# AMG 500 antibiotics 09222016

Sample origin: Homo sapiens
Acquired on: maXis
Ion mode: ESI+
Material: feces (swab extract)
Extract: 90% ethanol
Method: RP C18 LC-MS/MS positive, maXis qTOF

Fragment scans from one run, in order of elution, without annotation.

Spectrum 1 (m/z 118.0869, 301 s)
mz = 93.961 118.086
int = 7.8 100.0

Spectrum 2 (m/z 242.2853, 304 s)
mz = 85.106 242.283
int = 12.2 100.0

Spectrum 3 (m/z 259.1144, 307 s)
mz = 111.045 135.963 155.976 200.254 220.062 225.220 240.271 252.945 254.174 259.113
int = 11.3 4.1 12.0 9.6 8.9 11.0 8.6 12.0 8.9 100.0

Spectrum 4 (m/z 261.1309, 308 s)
mz = 80.953 210.920 218.859 246.117 259.111 261.130
int = 10.4 7.6 6.8 4.0 11.9 100.0

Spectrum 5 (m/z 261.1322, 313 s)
mz = 93.074 133.921 175.096 183.118 207.076 244.174 249.975 259.109 261.130
int = 6.2 6.5 9.4 11.3 8.9 5.9 9.7 8.9 100.0

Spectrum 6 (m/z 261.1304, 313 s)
mz = 176.120 203.105 208.886 261.129
int = 5.0 15.3 10.0 100.0

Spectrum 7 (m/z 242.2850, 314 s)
mz = 85.099 182.917 226.160 242.286
int = 9.6 10.2 11.1 100.0

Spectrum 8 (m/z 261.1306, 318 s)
mz = 93.072 173.135 215.141 233.898 236.888 261.129
int = 8.6 12.2 13.5 11.2 12.5 100.0

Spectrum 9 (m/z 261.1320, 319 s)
mz = 193.921 224.951 237.173 259.115 261.129
int = 11.3 13.0 11.0 9.0 100.0

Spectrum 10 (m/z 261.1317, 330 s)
mz = 210.917 259.102 261.132
int = 6.5 8.0 100.0

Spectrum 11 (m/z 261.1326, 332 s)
mz = 222.104 226.244 229.145 261.131
int = 9.5 10.2 9.9 100.0

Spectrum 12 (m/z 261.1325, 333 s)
mz = 259.115 261.130
int = 12.2 100.0

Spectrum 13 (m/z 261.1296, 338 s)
mz = 107.085 219.096 261.132
int = 8.0 6.8 100.0

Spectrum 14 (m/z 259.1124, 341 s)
mz = 90.974 231.880 257.105 257.243
int = 42.3 59.6 100.0 36.5

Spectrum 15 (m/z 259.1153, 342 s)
mz = 135.083 230.249 257.108 257.274 259.114
int = 10.7 10.4 10.7 9.1 100.0

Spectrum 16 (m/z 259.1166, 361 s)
mz = 115.969 131.088 164.061 217.150 237.736 256.196 256.878 257.262 259.116
int = 11.4 10.2 8.8 10.5 15.2 5.8 5.3 7.0 100.0

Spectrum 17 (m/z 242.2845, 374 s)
mz = 93.073 113.131 184.927 201.187 242.287
int = 6.6 9.2 5.2 10.5 100.0

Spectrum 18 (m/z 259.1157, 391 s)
mz = 85.105 240.228 257.229 259.116
int = 9.2 11.1 7.4 100.0

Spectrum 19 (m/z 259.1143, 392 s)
mz = 83.084 254.952 259.114
int = 9.6 6.7 100.0

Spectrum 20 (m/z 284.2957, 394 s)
mz = 89.064 97.067 111.120 152.055 162.036 163.149 181.137 201.118 203.878 240.258 247.240 284.292
int = 19.6 8.9 21.3 11.1 11.1 13.2 12.3 6.0 13.2 19.6 24.7 100.0

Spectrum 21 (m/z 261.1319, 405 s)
mz = 196.062 205.191 239.075 249.908 259.122 261.134
int = 10.7 9.4 9.1 5.7 6.7 100.0

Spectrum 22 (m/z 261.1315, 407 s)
mz = 83.083 115.955 145.027 198.190 259.114 261.131
int = 9.8 6.8 15.6 9.8 42.3 100.0

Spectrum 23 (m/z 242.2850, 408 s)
mz = 85.103 98.096 150.977 152.064 202.217 242.286
int = 12.4 7.2 8.4 7.5 6.9 100.0

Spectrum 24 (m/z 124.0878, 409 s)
mz = 117.100 124.089
int = 5.0 100.0

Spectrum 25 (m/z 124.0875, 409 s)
mz = 123.052 123.085 123.097 123.894 124.039 124.088
int = 12.1 20.2 21.0 4.8 8.5 100.0

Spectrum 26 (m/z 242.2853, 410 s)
mz = 83.090 85.102 89.061 208.881 242.287
int = 6.0 14.8 4.8 3.9 100.0

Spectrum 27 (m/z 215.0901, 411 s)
mz = 214.116 214.253 215.089
int = 5.1 11.9 100.0

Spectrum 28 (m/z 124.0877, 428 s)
mz = 95.061 124.088
int = 9.7 100.0

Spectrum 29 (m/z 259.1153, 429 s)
mz = 213.874 230.248 241.144 259.114
int = 8.2 8.2 10.5 100.0

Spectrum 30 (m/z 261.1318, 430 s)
mz = 228.091 259.113 261.131
int = 6.1 13.9 100.0

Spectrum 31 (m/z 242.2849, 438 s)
mz = 85.102 129.044 223.211 242.287
int = 11.6 3.5 4.7 100.0

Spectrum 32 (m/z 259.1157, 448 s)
mz = 91.056 97.105 230.250 257.274 259.114
int = 9.8 16.1 12.3 12.3 100.0

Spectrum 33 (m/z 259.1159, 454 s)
mz = 175.885 242.231 259.117
int = 6.5 4.9 100.0

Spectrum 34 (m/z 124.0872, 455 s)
mz = 123.093 123.973 124.087
int = 18.4 15.6 100.0

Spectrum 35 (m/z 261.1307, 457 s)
mz = 151.097 259.113 259.204 261.131
int = 9.9 12.1 9.6 100.0

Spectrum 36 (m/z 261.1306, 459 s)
mz = 119.075 236.875 259.116 261.129
int = 8.4 5.9 7.1 100.0

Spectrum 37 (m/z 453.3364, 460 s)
mz = 183.119 184.131 187.037 187.115 205.041 213.248 310.314 375.405 404.895 436.415
int = 10.4 9.2 100.0 4.0 8.9 8.4 11.5 9.2 10.1 7.2

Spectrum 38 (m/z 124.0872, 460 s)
mz = 83.061 107.034 124.087
int = 15.7 8.5 100.0

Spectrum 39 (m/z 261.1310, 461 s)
mz = 149.095 229.145 233.080 261.131
int = 11.5 16.0 12.2 100.0

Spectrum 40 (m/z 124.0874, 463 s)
mz = 83.060 124.088
int = 11.1 100.0

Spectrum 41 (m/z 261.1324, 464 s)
mz = 135.115 218.135 259.118 261.131
int = 3.4 4.5 25.6 100.0

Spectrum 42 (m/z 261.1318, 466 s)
mz = 113.062 176.145 198.181 259.113 261.135
int = 9.8 8.2 13.5 11.9 100.0

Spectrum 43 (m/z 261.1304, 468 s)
mz = 80.947 86.062 217.092 259.071 259.115 261.132
int = 12.1 12.1 11.1 11.5 7.1 100.0

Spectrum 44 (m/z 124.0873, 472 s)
mz = 83.058 124.086
int = 14.1 100.0

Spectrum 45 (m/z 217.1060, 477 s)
mz = 93.040 217.103
int = 15.4 100.0

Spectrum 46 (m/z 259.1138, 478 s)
mz = 88.077 252.923 259.117
int = 15.9 15.5 100.0

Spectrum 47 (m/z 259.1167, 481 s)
mz = 242.188 259.118
int = 3.2 100.0

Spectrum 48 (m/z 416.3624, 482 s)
mz = 79.057 108.057 111.083 123.082 150.069 151.076 152.079 154.088 177.091 177.171 179.108 189.087 191.107 192.107 194.122 205.116 387.331 416.366
int = 4.7 2.5 2.3 14.0 6.0 72.2 12.0 3.3 8.1 2.4 2.4 10.6 15.5 4.6 2.3 3.1 4.3 100.0

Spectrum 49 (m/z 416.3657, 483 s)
mz = 95.074 95.086 107.085 123.079 137.060 145.103 150.069 151.075 152.078 153.080 159.079 175.111 177.093 178.081 191.108 205.124 206.125 416.364
int = 2.7 2.8 2.4 4.8 4.5 4.4 8.8 73.5 3.5 2.6 3.4 4.3 7.9 3.1 21.4 3.2 3.2 100.0

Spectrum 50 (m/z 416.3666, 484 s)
mz = 81.072 119.085 122.075 123.079 135.082 150.068 151.075 152.081 163.077 164.084 177.093 191.107 192.111 205.122 206.128 347.234 414.422 416.367
int = 3.6 3.0 3.6 7.1 3.0 6.8 58.2 7.4 2.7 4.3 4.7 18.6 4.0 4.3 2.3 2.2 2.2 100.0

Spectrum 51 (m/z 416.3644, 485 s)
mz = 103.058 114.056 122.074 124.089 125.134 135.079 138.013 150.068 151.076 152.080 164.088 189.092 191.104 192.118 205.123 206.123 303.225 416.365
int = 3.4 3.3 3.9 10.9 4.8 5.5 3.5 11.0 69.9 8.3 6.1 5.6 10.5 4.2 6.9 3.8 3.8 100.0

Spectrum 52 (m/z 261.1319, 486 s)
mz = 111.080 261.132
int = 6.7 100.0

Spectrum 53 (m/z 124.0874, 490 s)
mz = 83.063 124.086
int = 13.5 100.0

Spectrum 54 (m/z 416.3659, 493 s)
mz = 107.050 119.087 122.072 123.081 138.065 150.068 151.076 152.080 153.085 161.059 165.093 175.112 177.091 191.108 205.125 311.295 329.279 416.365
int = 1.1 1.3 1.9 4.1 1.1 8.6 45.8 6.5 1.0 1.2 1.8 1.0 4.3 12.9 3.5 1.1 1.0 100.0

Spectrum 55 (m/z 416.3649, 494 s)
mz = 95.086 122.074 123.081 137.061 150.066 151.075 152.082 164.086 177.092 191.107 205.123 416.365
int = 1.5 3.3 4.5 1.7 6.9 61.4 5.7 1.9 5.1 14.9 4.2 100.0

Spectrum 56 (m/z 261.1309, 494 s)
mz = 189.119 196.971 244.112 261.130
int = 13.4 7.5 13.4 100.0

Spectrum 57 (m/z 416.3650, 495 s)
mz = 122.073 123.080 137.059 149.095 150.067 151.076 152.080 164.084 177.093 191.108 205.122 416.365
int = 1.2 4.5 1.1 1.1 8.2 54.0 5.9 1.6 4.1 12.5 3.3 100.0

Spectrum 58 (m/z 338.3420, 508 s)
mz = 79.053 93.073 95.087 100.078 123.121 125.135 149.131 150.141 163.153 185.079 191.180 198.184 226.220 303.308 321.322 322.319 336.251 338.346
int = 7.4 8.2 16.9 8.7 7.4 8.4 7.4 7.2 6.9 8.2 7.9 12.4 9.2 23.8 20.1 19.6 8.4 100.0

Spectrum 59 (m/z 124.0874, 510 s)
mz = 83.060 84.059 124.087
int = 11.1 3.7 100.0

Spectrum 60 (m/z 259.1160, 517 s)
mz = 95.085 117.072 257.266 259.118
int = 30.4 8.0 8.0 100.0

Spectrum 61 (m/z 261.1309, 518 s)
mz = 188.015 208.843 243.861 261.131
int = 4.5 6.6 4.3 100.0

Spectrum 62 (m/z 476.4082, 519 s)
mz = 79.056 98.984 117.000 151.074 160.087 165.054 167.067 176.140 199.152 217.126 237.187 292.200 365.169 429.367 431.355 432.355 473.309 473.355
int = 10.0 67.2 15.1 9.6 7.7 9.4 34.0 7.9 10.2 11.1 8.5 8.3 12.3 8.5 100.0 39.2 15.5 14.5

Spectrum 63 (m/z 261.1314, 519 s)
mz = 175.078 259.125 261.129
int = 7.9 5.6 100.0

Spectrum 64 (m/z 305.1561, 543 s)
mz = 84.079 91.054 100.123 113.064 121.029 133.058 174.099 199.166 215.123 269.141 303.139 305.157
int = 9.9 9.1 13.6 9.9 16.5 11.1 7.1 7.4 8.0 9.1 47.2 100.0

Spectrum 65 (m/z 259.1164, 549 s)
mz = 79.055 123.080 134.094 146.085 189.156 216.179 244.942 245.174 257.281 259.115
int = 9.0 12.3 8.2 8.7 10.8 7.9 3.6 5.4 8.2 100.0

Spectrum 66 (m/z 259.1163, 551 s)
mz = 90.974 145.103 230.262 259.113
int = 6.1 7.8 7.2 100.0

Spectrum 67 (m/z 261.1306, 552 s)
mz = 86.103 90.976 91.980 207.970 216.125 244.179 259.145 259.245 261.133
int = 7.6 5.5 5.1 6.9 4.7 7.5 4.4 3.8 100.0

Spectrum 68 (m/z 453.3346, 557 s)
mz = 109.107 115.076 157.123 173.027 184.139 187.037 188.039 203.873 205.051 221.133 235.172 281.291 391.206 435.458 436.416 447.861 451.242 453.332
int = 7.7 4.5 3.2 4.0 3.9 100.0 6.5 3.4 3.7 3.5 3.5 4.5 3.2 3.2 9.3 2.3 7.2 78.0

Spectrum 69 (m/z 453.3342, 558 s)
mz = 98.105 105.072 184.147 187.035 188.041 189.090 205.052 206.056 436.223 451.293 453.334
int = 4.7 6.6 4.9 66.6 5.3 6.2 6.6 7.2 4.9 7.6 100.0

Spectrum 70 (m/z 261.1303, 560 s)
mz = 123.956 147.069 226.257 261.130
int = 9.8 10.1 17.8 100.0

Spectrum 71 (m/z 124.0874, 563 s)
mz = 83.060 124.087
int = 13.5 100.0

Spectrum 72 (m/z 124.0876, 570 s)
mz = 83.062 124.086
int = 18.8 100.0

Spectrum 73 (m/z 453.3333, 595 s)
mz = 89.058 130.077 171.140 187.039 189.804 199.075 205.046 239.144 275.201 301.072 361.155 391.210 451.316 453.330
int = 6.3 8.1 5.8 59.3 3.5 4.9 11.5 4.2 4.6 3.7 8.6 4.9 4.1 100.0

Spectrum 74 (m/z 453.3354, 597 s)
mz = 100.076 133.084 139.135 155.011 177.090 187.037 188.024 198.149 205.044 285.808 313.270 320.307 338.131 415.296 436.224 451.205 451.305 453.338
int = 7.2 6.8 6.1 4.0 6.6 81.2 2.9 5.9 9.9 4.6 4.8 3.5 4.4 8.8 4.2 5.9 4.2 100.0
